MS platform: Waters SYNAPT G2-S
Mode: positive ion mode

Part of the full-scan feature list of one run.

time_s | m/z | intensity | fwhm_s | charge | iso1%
494 | 269.097 | 2.5e2 | 18 | - | -
494 | 167.101 | 2.2e2 | 26 | - | -
496 | 154.977 | 3.1e2 | 22 | - | -
496 | 153.084 | 2.6e2 | 24 | - | -
496 | 143.953 | 2.6e2 | 19 | - | -
496 | 131.944 | 2.0e2 | 19 | - | -
496 | 112.961 | 1.7e2 | 7 | - | -
497 | 141.978 | 4.3e2 | 16 | - | -
497 | 287.146 | 2.5e2 | 8 | - | -
497 | 145.030 | 1.9e2 | 15 | - | -
498 | 115.958 | 3.7e2 | 24 | - | -
498 | 119.078 | 2.6e2 | 19 | - | -
499 | 285.296 | 2.4e2 | 7 | - | -
499 | 162.085 | 2.2e2 | 8 | - | -
499 | 169.041 | 1.8e2 | 10 | - | -
501 | 98.979 | 3.0e2 | 19 | - | -
501 | 161.006 | 2.3e2 | 7 | - | -
501 | 123.111 | 1.4e2 | 10 | - | -
501 | 114.965 | 2.9e2 | 7 | - | -
504 | 191.936 | 4.2e2 | 7 | - | -
504 | 185.111 | 3.0e2 | 35 | - | -
504 | 158.091 | 2.8e2 | 9 | - | -
505 | 91.047 | 2.4e2 | 15 | - | -
505 | 181.102 | 2.2e2 | 12 | - | -
507 | 195.910 | 5.0e2 | 13 | - | -
507 | 149.016 | 4.0e2 | 10 | - | -
509 | 281.049 | 3.8e2 | 8 | - | -
509 | 121.040 | 2.6e2 | 20 | - | -
509 | 131.923 | 1.3e2 | 15 | - | -
511 | 140.062 | 3.0e2 | 46 | - | -
511 | 195.095 | 2.5e2 | 13 | - | -
511 | 100.503 | 2.2e2 | 15 | - | -
512 | 233.113 | 2.1e2 | 14 | - | -
512 | 101.942 | 1.7e2 | 23 | - | -
513 | 199.126 | 4.7e2 | 10 | - | -
513 | 109.095 | 3.5e2 | 29 | - | -
513 | 157.075 | 3.4e2 | 20 | - | -
513 | 115.957 | 3.3e2 | 19 | - | -
513 | 179.059 | 3.0e2 | 71 | - | -
513 | 118.019 | 3.0e2 | 13 | - | -
